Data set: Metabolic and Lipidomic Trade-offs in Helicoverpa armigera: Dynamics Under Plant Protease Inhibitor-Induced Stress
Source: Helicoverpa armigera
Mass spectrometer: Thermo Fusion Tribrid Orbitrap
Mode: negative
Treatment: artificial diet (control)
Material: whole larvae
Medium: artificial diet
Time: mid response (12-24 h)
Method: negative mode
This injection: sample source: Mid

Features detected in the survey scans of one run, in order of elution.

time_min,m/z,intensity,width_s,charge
16.90,1180.730,1.3e4,77,-
16.90,826.322,9.6e3,34,-
16.93,342.970,1.3e4,122,-
16.93,720.791,1.2e4,86,-
16.93,1127.786,1.2e4,36,-
16.93,1147.736,1.0e4,14,-
16.96,652.803,1.3e4,95,-
16.96,394.972,1.3e4,137,-
16.96,528.854,1.1e4,107,-
16.96,836.776,9.6e3,14,-
16.99,579.874,5.1e4,120,-
16.99,569.845,1.6e4,111,-
16.99,665.845,1.2e4,88,-
16.99,917.707,1.2e4,48,-
16.99,775.805,1.1e4,82,-
17.02,943.772,2.0e4,66,-
17.02,608.848,2.0e4,79,-
17.02,670.823,1.7e4,68,-
17.02,870.770,1.3e4,39,-
17.02,820.308,1.3e4,61,-
17.02,655.354,1.2e4,70,-
17.02,834.757,1.1e4,66,-
17.02,853.822,1.0e4,13,-
17.02,761.839,9.4e3,14,-
17.02,672.879,9.4e3,36,-
17.05,671.822,2.2e4,82,-
17.05,1112.742,1.6e4,91,-
17.05,614.921,1.4e4,100,-
17.05,633.115,1.1e4,107,-
17.05,784.335,1.1e4,20,-
17.05,602.836,1.0e4,32,-
17.08,546.934,1.6e4,111,-
17.08,1010.761,1.5e4,38,-
17.08,665.382,1.4e4,47,-
17.08,597.857,1.4e4,100,-
17.08,734.795,1.1e4,59,-
17.11,691.467,1.2e4,66,-
17.11,711.828,1.1e4,13,-
17.11,1104.711,1.1e4,81,-
17.11,685.332,9.4e3,9,-
17.14,1142.721,9.4e3,39,-
17.17,663.848,3.3e4,111,-
17.17,773.806,2.6e4,93,-
17.17,581.871,1.8e4,120,-
17.17,682.909,1.6e4,90,-
17.17,1045.754,1.6e4,83,-
17.17,653.820,1.4e4,91,-
17.17,779.816,1.2e4,59,-
17.17,444.899,1.0e4,63,-
17.20,942.774,1.3e4,70,-
17.23,642.843,2.5e4,81,1
17.23,1015.776,2.0e4,70,-
17.23,677.835,1.3e4,54,-
17.23,972.752,1.2e4,30,-
17.23,717.846,1.2e4,106,-
17.23,904.764,1.1e4,68,-
17.23,1119.757,9.8e3,16,-
17.26,910.777,4.2e4,99,-
17.26,443.898,3.6e4,126,-
17.26,705.818,2.6e4,95,-
17.26,841.793,2.5e4,81,-
17.26,598.936,1.7e4,120,-
17.26,530.947,1.6e4,127,-
17.26,596.842,1.3e4,59,-
17.26,701.103,1.0e4,91,-
17.29,777.819,3.6e4,72,-
17.29,1046.752,1.9e4,93,-
17.29,497.139,1.4e4,124,-
17.29,802.783,1.2e4,36,-
17.29,1006.745,1.1e4,20,-
17.32,842.789,5.6e4,100,-
17.32,745.823,1.5e4,57,-
17.32,1114.740,1.4e4,79,-
17.32,787.313,1.1e4,50,-
17.32,752.320,1.1e4,13,-
17.32,961.296,1.0e4,34,-
17.32,733.834,1.0e4,79,-
17.32,1025.269,9.6e3,23,-
17.35,723.341,1.5e4,65,-
17.35,707.817,1.4e4,90,-
17.35,847.804,1.4e4,52,-
17.35,768.789,1.1e4,59,-
17.38,738.811,1.6e4,79,-
17.38,806.799,1.5e4,63,-
17.38,791.328,1.3e4,74,-
17.38,893.310,1.2e4,63,-
17.38,723.537,1.1e4,63,-
17.41,976.767,4.2e4,100,-
17.41,709.832,3.0e4,81,-
17.41,690.346,1.2e4,13,-
17.41,574.855,1.0e4,70,-
17.41,571.842,1.0e4,107,-
17.44,807.797,1.7e4,72,1
17.44,689.347,1.5e4,68,-
17.44,1182.728,1.3e4,47,-
17.44,874.787,1.3e4,70,-
17.44,949.786,1.2e4,50,-
17.44,573.857,1.1e4,70,-
17.44,821.307,1.1e4,48,-
17.47,908.780,6.0e4,102,1
17.47,710.830,3.1e4,84,-
17.47,603.834,1.4e4,75,-
17.47,1113.741,1.3e4,75,-
17.47,944.771,1.2e4,22,-
17.47,778.321,1.2e4,20,-
17.47,753.320,1.0e4,23,-
17.50,981.782,2.5e4,65,1
17.50,607.850,2.0e4,81,-
17.50,1079.747,1.4e4,54,-
17.50,792.328,1.1e4,25,-
17.53,675.838,3.0e4,74,-
17.53,977.767,2.6e4,81,-
17.53,947.788,2.4e4,66,-
17.53,825.322,1.7e4,45,-
17.53,757.335,1.6e4,16,1
17.53,1011.760,1.6e4,81,-
17.53,649.858,1.5e4,111,-
17.53,663.435,1.2e4,47,-
17.56,783.835,6.9e4,93,-
17.56,748.840,6.7e4,67,1
17.56,647.861,6.3e4,102,-
17.56,680.852,6.1e4,79,1
17.56,812.812,3.2e4,63,1
17.56,778.818,3.1e4,74,-
17.56,744.824,3.1e4,66,-
17.56,743.825,3.0e4,75,-
17.56,641.844,2.6e4,81,-
17.56,948.787,2.5e4,50,-
17.56,879.801,2.2e4,68,-
17.56,739.810,2.1e4,72,-
17.56,694.362,2.0e4,47,-
17.56,783.335,1.8e4,50,-
17.56,666.923,1.8e4,120,-
17.56,682.353,1.2e4,32,-
17.56,886.315,1.1e4,31,-
17.56,982.283,1.0e4,11,-
17.59,612.865,4.4e4,68,1
17.59,676.836,3.4e4,79,-
17.59,811.813,3.2e4,66,-
17.59,846.806,2.9e4,59,-
17.59,913.795,2.4e4,40,-
17.59,1185.744,2.1e4,22,1
17.59,817.329,2.1e4,31,-
17.59,809.854,2.0e4,108,-
17.59,749.341,2.0e4,32,1
17.59,1117.756,1.7e4,27,1
17.59,715.348,1.6e4,29,1
17.59,660.368,1.6e4,56,-
17.59,927.303,1.0e4,79,-
17.62,784.830,7.7e4,113,1
17.62,715.848,7.4e4,86,-
17.62,914.793,2.4e4,59,1
17.62,1016.775,2.3e4,29,1
17.62,796.343,2.0e4,22,-
17.62,762.349,1.8e4,47,-
17.62,681.354,1.4e4,79,-
17.62,1131.265,1.1e4,16,-
17.62,860.315,1.1e4,57,-
17.62,1029.285,1.1e4,16,-
17.65,816.828,6.3e4,29,1
17.65,880.799,2.4e4,77,-
17.65,1049.770,2.1e4,38,1
17.65,1083.764,1.7e4,38,1
17.65,919.311,1.6e4,22,-
17.65,953.305,1.4e4,32,-
17.65,954.803,1.4e4,14,-
17.65,1151.750,1.3e4,65,-
17.65,858.807,1.2e4,18,2
17.65,961.297,1.1e4,11,-
17.68,884.815,5.7e4,25,1
17.68,845.807,2.4e4,84,-
17.68,851.323,2.3e4,27,1
17.68,377.086,2.0e4,127,-
17.68,524.094,1.6e4,20,-
17.68,1152.750,1.6e4,61,-
17.68,1089.279,1.4e4,31,-
17.68,1158.266,1.3e4,18,-
17.68,1022.290,1.2e4,14,-
17.68,1097.273,1.2e4,23,2
17.68,1187.746,1.2e4,13,-
17.68,892.803,1.2e4,40,-
17.68,664.829,1.1e4,102,-
17.68,611.864,1.1e4,18,-
17.68,648.358,9.4e3,16,-
17.68,933.317,9.4e3,13,-
17.71,1055.784,4.9e4,25,-
17.71,1020.790,4.6e4,27,-
17.71,631.390,1.6e4,22,-
17.71,445.074,1.4e4,23,-
17.71,653.374,1.4e4,24,-
17.71,1164.754,1.3e4,18,1
17.71,899.324,1.3e4,18,-
17.71,1123.438,1.3e4,16,-
17.71,1130.758,1.2e4,11,-
17.71,549.892,1.2e4,25,-
17.71,1124.273,1.2e4,15,-
17.71,824.814,1.2e4,14,-
17.71,1192.260,1.1e4,9,-
17.74,1088.778,4.0e4,25,-
17.74,987.298,2.0e4,20,1
17.74,1096.766,2.0e4,14,1
17.74,960.790,1.1e4,20,-
17.77,885.317,1.6e4,31,-
17.77,934.783,1.2e4,100,-
17.77,625.866,1.2e4,16,-
17.77,725.965,1.1e4,9,-
17.77,853.823,9.8e3,31,-
17.77,707.846,9.7e3,24,-
17.80,1123.273,1.5e4,29,-
17.83,588.927,1.7e4,18,-
17.83,452.943,1.7e4,18,-
17.83,316.959,1.4e4,18,-
17.83,967.812,1.1e4,13,-
